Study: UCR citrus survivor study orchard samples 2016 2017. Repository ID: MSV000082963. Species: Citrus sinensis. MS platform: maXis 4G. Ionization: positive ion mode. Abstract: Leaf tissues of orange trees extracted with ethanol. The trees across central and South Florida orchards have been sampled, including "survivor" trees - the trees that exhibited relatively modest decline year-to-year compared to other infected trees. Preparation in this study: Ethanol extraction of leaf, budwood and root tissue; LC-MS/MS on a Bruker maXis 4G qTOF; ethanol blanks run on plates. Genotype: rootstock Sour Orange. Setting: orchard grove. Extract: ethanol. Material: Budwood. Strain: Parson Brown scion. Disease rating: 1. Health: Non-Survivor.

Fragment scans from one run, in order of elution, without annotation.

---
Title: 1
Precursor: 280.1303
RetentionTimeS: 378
Mz: [113.062, 149.025, 177.140, 204.014, 212.922, 219.112, 227.094, 239.078, 240.082, 248.935, 251.042, 255.106, 270.102, 280.133]
intensity: [7, 4, 6, 5, 5, 4, 6, 17, 5, 5, 4, 6, 4, 100]

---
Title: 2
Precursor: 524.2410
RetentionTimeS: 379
Mz: [267.099, 268.104, 280.130, 281.077, 281.133, 283.077, 401.161]
intensity: [35, 5, 100, 6, 13, 2, 3]

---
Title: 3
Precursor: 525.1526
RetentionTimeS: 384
Mz: [173.057, 253.042, 254.051, 265.080, 266.088, 267.062, 267.094, 268.071, 268.101, 281.076, 295.099, 321.109, 523.170, 525.148]
intensity: [7, 8, 6, 7, 7, 41, 17, 11, 9, 11, 9, 13, 10, 100]

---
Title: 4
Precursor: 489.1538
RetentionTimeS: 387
Mz: [175.036, 187.035, 189.054, 191.030, 203.070, 204.071, 243.099, 245.081, 246.085, 251.066, 265.086, 283.091, 410.849, 464.874]
intensity: [8, 12, 7, 6, 60, 5, 6, 100, 11, 5, 8, 6, 6, 5]

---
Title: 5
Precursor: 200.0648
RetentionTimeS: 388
Mz: [102.971, 119.085, 143.026, 154.091, 176.011, 176.044, 176.981, 177.048, 182.063, 186.051, 186.236, 193.983, 194.997, 198.062]
intensity: [19, 21, 27, 18, 38, 36, 39, 100, 16, 85, 24, 17, 17, 19]

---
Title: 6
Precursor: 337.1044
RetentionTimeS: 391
Mz: [90.067, 124.023, 159.114, 160.090, 170.140, 193.074, 195.092, 247.117, 249.198, 282.081, 312.922, 327.151, 335.209, 337.105]
intensity: [8, 9, 6, 6, 13, 8, 7, 9, 9, 8, 7, 8, 17, 100]

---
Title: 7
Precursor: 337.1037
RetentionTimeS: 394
Mz: [95.051, 108.090, 159.033, 211.032, 229.084, 237.931, 250.942, 262.926, 265.131, 312.927, 315.073, 319.230, 323.309, 337.103]
intensity: [11, 9, 10, 8, 9, 10, 11, 14, 9, 14, 9, 10, 9, 100]

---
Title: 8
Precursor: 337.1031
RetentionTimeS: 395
Mz: [95.086, 118.924, 143.081, 157.038, 225.053, 229.078, 269.071, 294.916, 297.902, 312.933, 317.093, 318.129, 322.062, 337.105]
intensity: [8, 8, 8, 12, 7, 8, 7, 7, 8, 10, 7, 7, 8, 100]

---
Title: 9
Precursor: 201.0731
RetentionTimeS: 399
Mz: [129.070, 140.027, 146.963, 156.038, 162.039, 169.050, 175.037, 177.050, 178.055, 183.144, 187.062, 190.071, 199.066, 201.072]
intensity: [10, 14, 8, 8, 9, 14, 9, 9, 71, 11, 100, 11, 9, 51]

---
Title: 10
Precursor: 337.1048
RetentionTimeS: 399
Mz: [95.086, 187.016, 224.912, 236.976, 245.125, 294.907, 299.896, 304.085, 310.077, 314.091, 315.115, 324.121, 325.133, 337.104]
intensity: [5, 6, 6, 5, 10, 6, 9, 6, 6, 17, 8, 7, 7, 100]

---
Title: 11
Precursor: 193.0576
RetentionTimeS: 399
Mz: [89.962, 135.045, 149.038, 165.044, 169.049, 170.042, 177.979, 178.059, 181.061, 184.083, 187.063, 190.017, 190.067, 193.058]
intensity: [5, 13, 5, 5, 10, 5, 7, 100, 7, 6, 83, 6, 21, 5]

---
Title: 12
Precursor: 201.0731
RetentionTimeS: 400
Mz: [104.006, 117.072, 140.035, 168.023, 168.055, 169.057, 170.098, 176.969, 178.057, 187.064, 189.047, 190.064, 199.069, 201.074]
intensity: [6, 6, 7, 7, 7, 16, 7, 8, 100, 46, 7, 13, 6, 36]

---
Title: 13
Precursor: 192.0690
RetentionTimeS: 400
Mz: [140.032, 148.049, 157.064, 160.048, 169.035, 169.057, 169.191, 178.057, 179.058, 187.063, 188.068, 188.111, 190.068, 190.246]
intensity: [12, 5, 5, 5, 5, 12, 5, 100, 5, 72, 8, 5, 27, 5]

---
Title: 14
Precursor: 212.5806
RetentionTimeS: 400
Mz: [113.965, 137.985, 139.987, 143.996, 148.052, 157.106, 176.049, 187.060, 188.042, 190.065, 199.071, 200.052, 201.093, 210.844]
intensity: [11, 11, 33, 18, 17, 18, 15, 12, 19, 19, 19, 100, 43, 13]

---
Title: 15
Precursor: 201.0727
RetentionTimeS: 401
Mz: [102.086, 142.082, 146.995, 149.040, 168.039, 169.055, 176.978, 178.057, 183.065, 187.060, 190.066, 192.067, 199.066, 201.071]
intensity: [14, 17, 15, 13, 13, 25, 51, 100, 13, 56, 37, 34, 18, 98]

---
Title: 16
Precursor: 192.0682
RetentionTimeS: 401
Mz: [102.871, 135.013, 149.038, 162.046, 169.067, 178.058, 178.174, 181.065, 185.058, 187.062, 188.068, 189.068, 189.773, 190.066]
intensity: [5, 5, 4, 6, 6, 100, 6, 5, 5, 61, 6, 5, 5, 18]

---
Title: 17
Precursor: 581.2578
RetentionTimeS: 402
Mz: [125.096, 169.045, 187.097, 227.128, 337.016, 337.103, 338.107, 339.110, 355.137, 395.169, 396.169, 579.216, 579.255, 581.257]
intensity: [1, 1, 2, 1, 1, 14, 4, 1, 7, 6, 1, 1, 1, 100]

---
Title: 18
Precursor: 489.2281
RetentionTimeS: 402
Mz: [177.056, 189.060, 201.055, 203.063, 215.068, 245.078, 245.117, 246.119, 247.119, 265.084, 414.272, 428.859, 465.870, 471.178]
intensity: [2, 2, 2, 2, 4, 3, 100, 11, 3, 6, 4, 2, 2, 7]

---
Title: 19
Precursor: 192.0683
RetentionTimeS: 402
Mz: [128.952, 133.026, 135.043, 140.035, 149.038, 167.070, 169.058, 171.049, 174.981, 178.058, 178.214, 181.086, 187.064, 190.067]
intensity: [17, 15, 12, 16, 36, 13, 17, 22, 15, 100, 14, 12, 96, 15]

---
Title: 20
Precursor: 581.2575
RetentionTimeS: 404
Mz: [119.090, 219.029, 229.088, 335.131, 337.110, 338.116, 342.867, 355.133, 365.165, 403.365, 522.983, 579.164, 579.258, 581.256]
intensity: [4, 5, 5, 4, 13, 4, 3, 3, 3, 3, 3, 3, 25, 100]

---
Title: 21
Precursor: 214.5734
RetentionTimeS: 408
Mz: [143.992, 170.039, 171.044, 174.046, 175.033, 176.042, 179.083, 182.038, 184.074, 194.070, 203.011, 203.065, 208.052, 212.069]
intensity: [11, 8, 8, 6, 11, 7, 6, 9, 6, 7, 6, 100, 8, 54]

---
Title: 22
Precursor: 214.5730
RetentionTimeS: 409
Mz: [84.958, 121.062, 139.021, 147.035, 165.919, 170.043, 184.039, 192.094, 193.047, 200.068, 202.092, 203.064, 203.186, 212.071]
intensity: [10, 10, 13, 10, 20, 17, 11, 11, 12, 10, 13, 100, 13, 45]

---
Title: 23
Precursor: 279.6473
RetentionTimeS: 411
Mz: [104.108, 118.903, 125.001, 128.104, 142.124, 168.068, 181.027, 184.072, 186.927, 186.979, 236.019, 240.079, 245.229, 262.030]
intensity: [19, 46, 80, 21, 20, 20, 36, 100, 19, 25, 28, 31, 24, 24]

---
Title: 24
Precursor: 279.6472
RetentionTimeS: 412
Mz: [95.098, 115.008, 151.011, 156.032, 184.076, 202.957, 231.933, 236.145, 237.155, 240.095, 246.095, 254.950, 273.000, 278.127]
intensity: [40, 31, 40, 46, 100, 42, 44, 34, 37, 58, 38, 36, 34, 47]

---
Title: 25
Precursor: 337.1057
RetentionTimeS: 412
Mz: [163.142, 186.090, 236.165, 279.126, 295.078, 304.058, 312.906, 315.704, 323.389, 327.053, 335.120, 335.187, 335.220, 337.105]
intensity: [6, 8, 9, 8, 7, 7, 8, 9, 6, 7, 15, 7, 7, 100]

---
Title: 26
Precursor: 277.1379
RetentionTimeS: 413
Mz: [79.055, 131.002, 149.016, 156.037, 167.022, 195.017, 217.923, 233.038, 234.953, 241.049, 253.005, 261.217, 275.076, 277.139]
intensity: [3, 7, 5, 17, 6, 2, 2, 2, 5, 2, 2, 3, 3, 100]

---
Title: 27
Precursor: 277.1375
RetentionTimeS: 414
Mz: [123.081, 131.002, 135.117, 147.044, 149.009, 156.036, 158.994, 167.021, 196.110, 234.948, 264.074, 265.911, 273.088, 277.137]
intensity: [2, 3, 2, 3, 2, 26, 2, 3, 2, 4, 4, 2, 3, 100]

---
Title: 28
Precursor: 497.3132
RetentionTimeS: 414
Mz: [79.059, 149.130, 159.125, 261.220, 265.084, 266.070, 267.113, 303.226, 392.220, 494.160, 495.132, 495.170, 495.223, 497.312]
intensity: [16, 11, 12, 14, 22, 11, 14, 14, 11, 74, 16, 26, 12, 100]

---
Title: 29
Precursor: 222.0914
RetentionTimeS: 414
Mz: [85.063, 95.086, 121.100, 131.972, 135.118, 162.124, 176.980, 194.995, 198.008, 198.960, 200.057, 203.179, 216.973, 222.091]
intensity: [14, 8, 7, 7, 8, 6, 6, 8, 7, 8, 6, 10, 6, 100]

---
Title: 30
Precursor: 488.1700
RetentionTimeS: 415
Mz: [175.040, 183.079, 189.054, 201.041, 244.061, 245.061, 272.055, 273.060, 274.066, 464.881, 470.158, 471.183, 472.184, 488.171]
intensity: [3, 3, 3, 4, 34, 4, 62, 9, 4, 3, 3, 9, 4, 100]

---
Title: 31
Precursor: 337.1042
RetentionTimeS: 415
Mz: [172.139, 193.046, 229.082, 232.142, 286.929, 294.922, 302.000, 305.369, 315.111, 315.193, 316.064, 323.228, 335.126, 337.108]
intensity: [7, 7, 10, 12, 10, 10, 7, 8, 8, 7, 9, 9, 8, 100]

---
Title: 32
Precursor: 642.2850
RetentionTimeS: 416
Mz: [258.165, 334.081, 340.126, 524.180, 528.220, 529.229, 530.241, 531.231, 542.224, 569.261, 573.796, 580.258, 640.269, 642.289]
intensity: [2, 3, 3, 3, 13, 7, 2, 3, 5, 2, 3, 4, 4, 100]

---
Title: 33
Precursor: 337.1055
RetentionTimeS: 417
Mz: [101.062, 159.081, 177.042, 209.100, 217.845, 218.067, 237.916, 307.694, 311.902, 315.903, 330.937, 334.251, 335.121, 337.103]
intensity: [11, 10, 20, 11, 10, 10, 10, 10, 16, 10, 10, 10, 31, 100]

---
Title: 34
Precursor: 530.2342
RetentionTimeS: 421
Mz: [334.134, 335.141, 405.164, 423.172, 427.198, 428.177, 428.200, 437.166, 438.174, 452.193, 453.190, 483.137, 484.143, 530.235]
intensity: [1, 4, 2, 2, 3, 1, 1, 1, 2, 2, 2, 2, 2, 100]

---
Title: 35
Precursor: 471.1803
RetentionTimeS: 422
Mz: [131.049, 175.040, 189.055, 213.053, 229.088, 269.119, 277.006, 283.124, 369.134, 405.163, 406.166, 423.170, 428.178, 471.185]
intensity: [21, 18, 88, 16, 22, 17, 14, 19, 14, 74, 16, 28, 43, 100]

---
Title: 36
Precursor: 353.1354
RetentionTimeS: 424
Mz: [157.102, 215.035, 271.083, 280.065, 297.006, 308.104, 317.103, 318.235, 331.114, 332.121, 335.101, 335.123, 349.067, 351.089]
intensity: [35, 37, 45, 100, 34, 76, 92, 39, 96, 36, 37, 40, 40, 37]

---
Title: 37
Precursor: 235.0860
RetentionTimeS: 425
Mz: [140.028, 161.042, 166.031, 175.035, 184.038, 194.061, 196.046, 202.044, 203.064, 212.068, 217.976, 221.078, 226.076, 235.085]
intensity: [12, 20, 27, 100, 84, 23, 12, 12, 60, 56, 13, 12, 21, 60]

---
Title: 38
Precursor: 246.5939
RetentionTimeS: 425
Mz: [83.083, 131.046, 157.036, 183.019, 186.028, 187.038, 189.054, 203.035, 212.062, 224.077, 225.034, 234.060, 235.072, 244.821]
intensity: [14, 16, 14, 34, 13, 33, 100, 13, 15, 15, 13, 22, 26, 14]

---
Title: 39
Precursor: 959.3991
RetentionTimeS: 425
Mz: [335.126, 336.129, 337.130, 353.134, 354.139, 355.137, 399.951, 469.094, 493.170, 647.264, 648.275, 649.261, 753.727, 957.656]
intensity: [100, 25, 3, 39, 5, 3, 2, 3, 6, 50, 20, 3, 2, 4]

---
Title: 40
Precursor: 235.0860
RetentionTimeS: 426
Mz: [103.018, 130.889, 142.029, 147.038, 166.036, 175.033, 175.882, 184.038, 191.796, 203.067, 212.073, 215.074, 221.082, 230.943]
intensity: [21, 14, 15, 16, 17, 88, 20, 36, 19, 100, 16, 15, 19, 18]

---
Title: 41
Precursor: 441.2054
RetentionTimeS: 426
Mz: [131.052, 183.084, 189.052, 195.082, 229.082, 267.104, 281.120, 283.136, 309.144, 319.095, 333.108, 416.176, 437.142, 441.205]
intensity: [22, 15, 100, 23, 17, 15, 31, 23, 59, 23, 18, 15, 16, 51]

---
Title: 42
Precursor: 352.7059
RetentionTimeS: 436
Mz: [89.062, 135.083, 163.147, 175.150, 195.053, 205.076, 229.155, 239.109, 258.129, 272.153, 319.663, 323.187, 323.685, 341.025]
intensity: [100, 62, 65, 63, 67, 56, 54, 56, 60, 75, 73, 87, 79, 87]

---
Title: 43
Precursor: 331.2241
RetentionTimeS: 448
Mz: [81.032, 107.086, 111.043, 129.051, 163.149, 169.084, 203.180, 243.170, 246.114, 261.183, 262.195, 273.075, 309.086, 331.227]
intensity: [100, 14, 42, 14, 13, 17, 15, 100, 12, 23, 11, 15, 15, 85]

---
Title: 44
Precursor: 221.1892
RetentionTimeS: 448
Mz: [109.102, 121.099, 135.115, 139.114, 150.137, 151.113, 161.133, 163.117, 163.149, 203.150, 203.175, 206.064, 206.092, 221.193]
intensity: [39, 20, 18, 12, 13, 11, 14, 14, 25, 19, 33, 21, 12, 100]

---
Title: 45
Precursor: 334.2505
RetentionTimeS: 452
Mz: [100.078, 109.103, 119.084, 149.060, 165.159, 213.108, 226.122, 245.225, 263.241, 265.150, 280.264, 281.265, 316.237, 334.250]
intensity: [6, 8, 9, 9, 9, 6, 6, 19, 9, 6, 100, 12, 24, 7]

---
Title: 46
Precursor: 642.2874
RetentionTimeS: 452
Mz: [190.979, 313.143, 464.199, 528.214, 529.230, 542.233, 543.237, 556.252, 557.259, 568.250, 569.258, 581.272, 639.149, 642.286]
intensity: [1, 1, 2, 5, 3, 18, 7, 1, 2, 7, 4, 3, 1, 100]

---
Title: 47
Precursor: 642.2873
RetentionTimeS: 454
Mz: [437.184, 451.180, 464.192, 465.194, 491.218, 504.218, 528.219, 529.222, 530.240, 542.236, 543.237, 568.252, 569.254, 642.287]
intensity: [2, 1, 3, 2, 1, 1, 10, 5, 3, 10, 6, 3, 2, 100]

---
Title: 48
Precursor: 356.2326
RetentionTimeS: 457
Mz: [129.020, 273.160, 289.273, 299.032, 312.045, 315.189, 320.230, 320.260, 321.225, 321.259, 331.301, 349.054, 354.129, 356.232]
intensity: [13, 12, 16, 17, 14, 12, 23, 60, 12, 30, 18, 18, 26, 100]

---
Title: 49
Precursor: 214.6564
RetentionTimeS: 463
Mz: [109.852, 117.055, 140.096, 141.099, 142.062, 157.084, 171.098, 178.102, 179.113, 182.832, 185.114, 193.126, 195.093, 200.137]
intensity: [10, 7, 63, 11, 7, 12, 19, 7, 47, 8, 8, 100, 8, 17]

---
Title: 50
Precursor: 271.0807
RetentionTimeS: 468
Mz: [155.094, 168.044, 172.038, 176.209, 186.056, 191.059, 210.073, 211.075, 226.083, 234.035, 239.103, 240.052, 262.076, 271.083]
intensity: [7, 17, 5, 6, 7, 7, 7, 13, 5, 7, 5, 6, 36, 100]

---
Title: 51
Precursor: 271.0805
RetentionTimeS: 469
Mz: [159.039, 165.067, 170.009, 190.962, 198.003, 210.074, 211.071, 225.093, 257.041, 257.115, 262.075, 263.079, 264.027, 271.080]
intensity: [13, 8, 5, 5, 6, 7, 8, 7, 5, 5, 40, 7, 6, 100]

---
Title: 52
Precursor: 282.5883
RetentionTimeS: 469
Mz: [168.048, 177.046, 182.074, 189.053, 210.065, 225.090, 227.041, 262.075, 271.080, 271.271, 272.083, 273.087, 280.085, 281.081]
intensity: [4, 6, 4, 5, 3, 2, 2, 26, 100, 2, 9, 5, 39, 3]

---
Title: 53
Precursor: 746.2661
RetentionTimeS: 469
Mz: [262.075, 263.076, 271.081, 280.086, 281.088, 289.094, 383.121, 384.128, 392.129, 504.171, 504.673, 505.174, 505.671, 746.266]
intensity: [44, 7, 57, 26, 8, 7, 36, 9, 23, 100, 62, 22, 9, 57]

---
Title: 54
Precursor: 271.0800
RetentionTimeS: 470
Mz: [128.062, 139.927, 150.028, 171.077, 175.077, 177.062, 182.073, 210.065, 225.093, 236.892, 245.082, 262.077, 262.306, 271.079]
intensity: [14, 9, 10, 10, 10, 12, 16, 17, 13, 10, 12, 43, 12, 100]

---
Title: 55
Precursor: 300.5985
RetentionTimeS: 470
Mz: [81.071, 155.086, 168.046, 181.060, 210.074, 223.082, 262.076, 269.035, 271.022, 271.080, 280.085, 280.347, 287.085, 289.092]
intensity: [5, 4, 9, 4, 4, 5, 18, 3, 5, 50, 31, 4, 5, 100]

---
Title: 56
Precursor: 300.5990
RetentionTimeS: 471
Mz: [135.115, 154.823, 181.063, 210.067, 211.076, 225.089, 262.045, 262.078, 264.730, 271.081, 280.086, 287.095, 289.090, 298.096]
intensity: [4, 4, 3, 8, 5, 4, 3, 25, 3, 34, 30, 10, 100, 6]

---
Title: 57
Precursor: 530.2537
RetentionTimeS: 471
Mz: [173.062, 189.055, 190.057, 203.067, 204.074, 229.086, 255.104, 256.102, 283.134, 286.080, 363.084, 485.195, 486.198, 487.209]
intensity: [8, 69, 10, 16, 8, 9, 13, 8, 24, 8, 9, 100, 25, 8]

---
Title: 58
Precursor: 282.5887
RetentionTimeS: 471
Mz: [168.043, 175.040, 188.918, 189.051, 193.120, 204.190, 242.073, 258.096, 262.074, 271.036, 271.079, 272.072, 280.085, 281.055]
intensity: [11, 12, 13, 15, 11, 14, 12, 14, 41, 22, 100, 11, 83, 11]

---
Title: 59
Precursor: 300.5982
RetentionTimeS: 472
Mz: [177.048, 181.061, 210.092, 226.106, 233.909, 251.071, 255.063, 262.077, 266.953, 271.081, 279.742, 280.083, 280.244, 289.092]
intensity: [14, 13, 11, 12, 11, 13, 11, 23, 13, 51, 13, 44, 11, 100]

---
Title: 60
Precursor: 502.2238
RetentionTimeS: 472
Mz: [89.061, 131.048, 159.042, 189.055, 190.059, 203.069, 204.069, 255.101, 265.083, 271.081, 280.087, 283.137, 485.192, 486.194]
intensity: [8, 12, 8, 90, 8, 32, 14, 13, 51, 8, 12, 15, 100, 28]

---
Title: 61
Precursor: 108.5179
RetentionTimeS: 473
Mz: [87.005, 95.012, 96.013, 97.011, 98.011]
intensity: [100, 64, 25, 33, 51]

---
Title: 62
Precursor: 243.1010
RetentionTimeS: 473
Mz: [131.049, 136.934, 154.944, 169.062, 172.938, 177.034, 183.081, 189.057, 190.963, 213.977, 220.926, 222.136, 231.089, 236.980]
intensity: [44, 52, 31, 19, 30, 16, 26, 100, 87, 23, 33, 23, 21, 17]

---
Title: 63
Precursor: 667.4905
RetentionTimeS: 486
Mz: [81.032, 125.058, 133.104, 163.149, 243.170, 343.219, 345.169, 345.239, 346.244, 349.143, 519.948, 540.850, 663.958, 665.420]
intensity: [6, 8, 4, 11, 21, 7, 4, 100, 18, 16, 3, 3, 3, 4]

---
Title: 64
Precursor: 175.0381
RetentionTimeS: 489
Mz: [98.984, 119.051, 147.043, 148.044, 152.019, 152.956, 153.038, 153.803, 160.087, 162.046, 165.096, 171.051, 173.028, 175.041]
intensity: [4, 11, 31, 4, 6, 4, 7, 5, 5, 6, 4, 16, 4, 100]

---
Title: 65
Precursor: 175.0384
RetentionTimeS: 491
Mz: [91.054, 92.057, 103.056, 134.936, 147.042, 153.021, 153.959, 159.042, 162.045, 163.044, 171.051, 175.037]
intensity: [9, 5, 6, 6, 21, 11, 10, 10, 23, 9, 44, 100]

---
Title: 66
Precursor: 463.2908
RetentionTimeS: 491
Mz: [147.121, 183.041, 201.053, 277.003, 337.272, 338.267, 355.231, 375.187, 393.195, 415.188, 421.203, 433.181, 433.200, 445.270]
intensity: [10, 33, 18, 10, 100, 16, 9, 12, 17, 9, 10, 10, 11, 16]

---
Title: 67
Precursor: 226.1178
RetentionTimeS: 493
Mz: [84.012, 128.062, 141.011, 159.044, 160.047, 161.967, 175.039, 184.074, 184.974, 186.948, 201.087, 213.051, 214.840, 215.110]
intensity: [42, 43, 43, 51, 40, 46, 100, 45, 48, 46, 40, 57, 63, 51]

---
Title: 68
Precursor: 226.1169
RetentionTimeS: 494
Mz: [123.058, 145.065, 160.986, 175.035, 187.043, 189.058, 195.161, 202.065, 204.078, 204.975, 209.836, 213.145, 214.062, 221.146]
intensity: [32, 29, 31, 100, 27, 31, 44, 30, 42, 27, 30, 25, 65, 25]

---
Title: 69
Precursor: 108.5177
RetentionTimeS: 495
Mz: [87.005, 98.512, 106.542]
intensity: [28, 100, 19]

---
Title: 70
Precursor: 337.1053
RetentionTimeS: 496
Mz: [95.086, 178.088, 179.093, 193.130, 203.132, 204.113, 217.156, 234.149, 259.101, 297.895, 308.909, 324.839, 335.143, 337.107]
intensity: [8, 26, 8, 10, 10, 8, 9, 62, 12, 10, 10, 13, 11, 100]

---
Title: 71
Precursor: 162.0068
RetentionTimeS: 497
Mz: [93.066, 97.993, 107.051, 107.083, 119.086, 119.955, 127.053, 135.116, 143.997, 158.970]
intensity: [70, 84, 74, 44, 63, 47, 56, 51, 86, 100]

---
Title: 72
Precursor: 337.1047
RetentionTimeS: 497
Mz: [81.074, 96.073, 120.057, 135.122, 137.127, 231.928, 234.146, 236.828, 245.111, 290.900, 306.103, 314.941, 335.271, 337.104]
intensity: [13, 14, 12, 12, 15, 12, 45, 15, 15, 22, 18, 12, 16, 100]

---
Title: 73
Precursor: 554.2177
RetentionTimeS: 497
Mz: [183.084, 189.059, 280.063, 310.104, 311.109, 325.100, 338.100, 480.138, 506.162, 530.084, 536.201, 537.214, 551.348, 554.218]
intensity: [4, 3, 4, 15, 4, 3, 30, 3, 4, 3, 4, 4, 11, 100]

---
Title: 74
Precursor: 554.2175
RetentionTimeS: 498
Mz: [268.061, 309.074, 310.108, 311.106, 312.111, 338.033, 338.102, 339.105, 468.144, 478.168, 536.196, 551.363, 552.352, 554.218]
intensity: [2, 4, 7, 3, 2, 2, 11, 3, 3, 2, 7, 4, 3, 100]

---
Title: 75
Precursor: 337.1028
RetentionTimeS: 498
Mz: [130.965, 169.021, 200.101, 208.961, 243.066, 261.140, 275.149, 292.890, 295.157, 306.892, 319.397, 335.038, 335.213, 337.105]
intensity: [12, 11, 12, 13, 16, 16, 18, 12, 13, 12, 13, 13, 17, 100]

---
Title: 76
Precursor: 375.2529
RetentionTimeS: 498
Mz: [109.104, 121.029, 171.117, 231.123, 254.897, 291.162, 297.898, 309.796, 329.889, 332.236, 347.176, 362.652, 364.362, 375.248]
intensity: [27, 15, 13, 13, 14, 13, 16, 15, 23, 15, 13, 14, 17, 100]

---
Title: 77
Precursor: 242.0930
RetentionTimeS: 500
Mz: [123.120, 153.037, 162.047, 177.043, 182.043, 189.057, 191.043, 195.055, 200.057, 200.200, 201.068, 210.072, 218.071, 219.080]
intensity: [19, 19, 24, 25, 100, 43, 31, 40, 20, 96, 49, 59, 28, 61]

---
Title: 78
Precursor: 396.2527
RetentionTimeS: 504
Mz: [121.028, 121.063, 135.114, 166.048, 238.898, 281.082, 292.896, 328.137, 328.209, 348.852, 353.109, 357.204, 379.133, 396.258]
intensity: [40, 13, 11, 38, 11, 15, 10, 13, 17, 12, 12, 12, 10, 100]

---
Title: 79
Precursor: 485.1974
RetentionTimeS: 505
Mz: [131.050, 159.045, 175.039, 189.054, 190.059, 203.072, 229.084, 241.084, 243.099, 283.170, 309.151, 363.087, 465.379, 485.198]
intensity: [17, 9, 9, 100, 12, 38, 14, 12, 10, 9, 15, 19, 9, 68]

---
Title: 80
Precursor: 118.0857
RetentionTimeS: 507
Mz: [76.927, 95.033, 118.085]
intensity: [8, 7, 100]

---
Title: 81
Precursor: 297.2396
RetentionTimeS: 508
Mz: [80.945, 194.915, 209.122, 212.921, 214.067, 217.939, 229.089, 248.079, 257.161, 260.927, 269.919, 272.917, 276.856, 297.240]
intensity: [14, 9, 9, 10, 10, 11, 8, 9, 11, 13, 8, 8, 12, 100]

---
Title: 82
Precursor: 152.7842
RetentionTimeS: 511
Mz: [110.956, 116.934, 120.851, 130.014, 138.017, 138.099, 143.104, 147.026]
intensity: [44, 32, 49, 59, 63, 100, 78, 66]

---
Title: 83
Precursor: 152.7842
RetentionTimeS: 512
Mz: [79.038, 110.068, 121.076, 122.910, 134.014, 140.094, 149.007]
intensity: [100, 52, 63, 82, 65, 70, 90]

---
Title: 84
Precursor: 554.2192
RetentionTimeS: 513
Mz: [242.046, 254.045, 267.053, 280.064, 281.068, 292.095, 308.051, 310.072, 310.108, 311.112, 338.101, 339.104, 536.205, 554.217]
intensity: [2, 2, 2, 2, 2, 2, 2, 1, 24, 5, 28, 4, 2, 100]

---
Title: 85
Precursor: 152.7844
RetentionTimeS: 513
Mz: [129.972, 131.948, 135.095, 138.097, 142.095]
intensity: [49, 40, 56, 100, 79]

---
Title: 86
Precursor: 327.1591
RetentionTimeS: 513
Mz: [141.161, 175.150, 183.081, 196.094, 213.052, 239.072, 241.046, 255.064, 271.101, 285.107, 287.920, 297.108, 314.111, 327.156]
intensity: [11, 10, 16, 10, 10, 28, 9, 9, 32, 36, 9, 13, 10, 100]

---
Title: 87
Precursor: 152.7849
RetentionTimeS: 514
Mz: [112.065, 126.079, 128.015, 129.012, 130.014, 138.093, 149.121]
intensity: [67, 100, 91, 49, 52, 100, 85]

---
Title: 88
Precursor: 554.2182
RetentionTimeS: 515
Mz: [244.057, 258.075, 259.083, 278.083, 286.064, 288.090, 294.079, 296.091, 310.107, 311.108, 338.103, 339.096, 536.203, 554.219]
intensity: [4, 7, 4, 4, 8, 4, 5, 4, 31, 11, 44, 7, 4, 100]

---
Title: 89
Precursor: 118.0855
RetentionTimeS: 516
Mz: [92.967, 94.944, 111.883, 115.057, 118.086]
intensity: [9, 10, 12, 6, 100]

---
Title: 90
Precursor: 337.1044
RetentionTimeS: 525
Mz: [105.067, 107.084, 111.120, 125.096, 143.081, 230.097, 235.071, 238.859, 264.103, 282.748, 286.333, 306.184, 326.921, 337.100]
intensity: [9, 13, 8, 10, 8, 9, 8, 10, 10, 12, 9, 10, 9, 100]

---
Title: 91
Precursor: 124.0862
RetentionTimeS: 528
Mz: [81.962, 84.961, 102.970, 124.086]
intensity: [8, 10, 5, 100]
